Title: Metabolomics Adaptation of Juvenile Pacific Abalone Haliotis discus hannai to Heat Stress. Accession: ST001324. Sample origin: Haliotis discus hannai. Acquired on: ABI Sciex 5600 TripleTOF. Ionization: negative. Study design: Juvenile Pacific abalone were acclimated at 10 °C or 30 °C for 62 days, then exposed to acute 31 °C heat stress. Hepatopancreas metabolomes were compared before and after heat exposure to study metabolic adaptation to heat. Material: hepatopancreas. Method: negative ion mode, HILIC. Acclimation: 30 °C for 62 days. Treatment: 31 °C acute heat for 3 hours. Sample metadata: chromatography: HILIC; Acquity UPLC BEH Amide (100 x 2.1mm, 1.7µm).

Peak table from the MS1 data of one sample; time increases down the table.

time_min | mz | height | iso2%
3.43 | 672.235 | 4.4e3 | -
3.43 | 390.124 | 4.0e3 | -
3.43 | 143.114 | 2.2e3 | -
3.43 | 497.213 | 1.7e3 | -
3.44 | 314.224 | 7.3e3 | -
3.44 | 152.010 | 5.6e3 | -
3.44 | 94.033 | 3.9e3 | -
3.44 | 247.142 | 3.7e3 | -
3.44 | 488.095 | 2.4e3 | -
3.45 | 280.028 | 4.4e3 | -
3.45 | 620.405 | 3.8e3 | -
3.45 | 440.334 | 2.3e3 | -
3.45 | 165.013 | 2.1e3 | -
3.45 | 264.048 | 1.5e3 | -
3.46 | 183.024 | 1.2e4 | -
3.46 | 255.245 | 9.5e3 | -
3.46 | 215.053 | 9.0e3 | -
3.46 | 411.245 | 2.4e3 | -
3.46 | 223.039 | 1.9e3 | -
3.47 | 140.008 | 1.5e4 | -
3.47 | 96.964 | 2.7e3 | -
3.47 | 279.148 | 1.7e3 | -
3.49 | 171.147 | 1.8e3 | -
3.49 | 263.138 | 1.8e3 | -
3.50 | 596.852 | 1.6e3 | -
3.51 | 241.131 | 1.3e4 | -
3.51 | 259.143 | 5.5e3 | -
3.51 | 195.097 | 5.2e3 | -
3.51 | 715.473 | 3.8e3 | -
3.51 | 688.452 | 2.6e3 | 40
3.52 | 558.312 | 3.0e3 | -
3.52 | 261.041 | 2.0e3 | -
3.53 | 180.061 | 5.5e3 | -
3.53 | 550.344 | 2.1e3 | -
3.54 | 133.022 | 7.7e3 | -
3.54 | 339.027 | 1.7e3 | -
3.55 | 186.123 | 5.5e3 | -
3.55 | 508.330 | 4.9e3 | -
3.55 | 344.200 | 3.8e3 | -
3.55 | 134.901 | 1.8e3 | -
